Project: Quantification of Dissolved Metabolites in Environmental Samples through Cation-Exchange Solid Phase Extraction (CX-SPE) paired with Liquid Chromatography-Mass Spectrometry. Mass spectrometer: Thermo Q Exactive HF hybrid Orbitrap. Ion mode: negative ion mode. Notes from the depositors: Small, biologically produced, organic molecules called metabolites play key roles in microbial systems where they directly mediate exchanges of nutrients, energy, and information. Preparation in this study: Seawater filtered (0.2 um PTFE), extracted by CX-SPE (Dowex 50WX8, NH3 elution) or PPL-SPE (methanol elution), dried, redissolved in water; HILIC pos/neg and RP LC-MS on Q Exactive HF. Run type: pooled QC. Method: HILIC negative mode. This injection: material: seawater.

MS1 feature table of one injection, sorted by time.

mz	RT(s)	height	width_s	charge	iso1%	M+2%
66.017	33	4.4e4	11	-	-	-
250.145	33	4.4e4	27	-	-	-
123.901	34	1.0e5	67	-	-	-
76.003	34	6.8e4	10	-	-	-
272.019	35	2.0e5	84	-	-	-
158.054	35	5.1e4	10	-	-	-
240.101	35	4.8e4	8	-	-	-
203.057	35	4.6e4	18	-	-	-
269.249	35	3.8e4	45	-	-	-
175.098	35	3.8e4	7	-	-	-
124.001	35	3.7e4	23	-	-	-
61.002	36	2.4e5	10	-	-	-
240.089	37	4.7e4	11	-	-	-
167.053	38	1.3e5	9	-	-	-
205.050	38	3.4e4	45	-	-	-
143.071	39	6.9e4	89	-	-	-
168.030	39	3.5e4	33	-	-	-
139.975	40	4.3e4	15	-	-	-
393.010	40	3.8e4	81	-	-	-
156.894	40	3.7e4	12	-	-	-
325.156	40	3.4e4	15	-	-	-
83.043	41	5.0e4	12	-	-	-
160.892	42	4.4e4	36	-	-	-
238.128	43	6.6e4	76	-	-	-
227.269	43	4.3e4	6	-	-	-
166.093	45	4.0e4	80	-	-	-
90.970	45	3.7e4	8	-	-	-
248.080	45	3.6e4	16	-	-	-
123.008	46	3.4e4	5	-	-	-
119.034	48	6.5e4	27	-	-	-
326.188	48	4.4e4	36	-	-	-
121.040	49	2.4e5	7	-	-	-
133.040	49	1.9e5	7	-	-	-
108.019	49	1.8e5	7	-	-	-
216.089	49	1.7e5	25	-	-	-
119.024	49	1.6e5	16	-	-	-
158.072	49	1.4e5	5	-	-	-
158.047	49	1.3e5	4	-	-	-
155.036	49	1.3e5	11	-	-	-
164.082	49	1.3e5	19	-	-	-
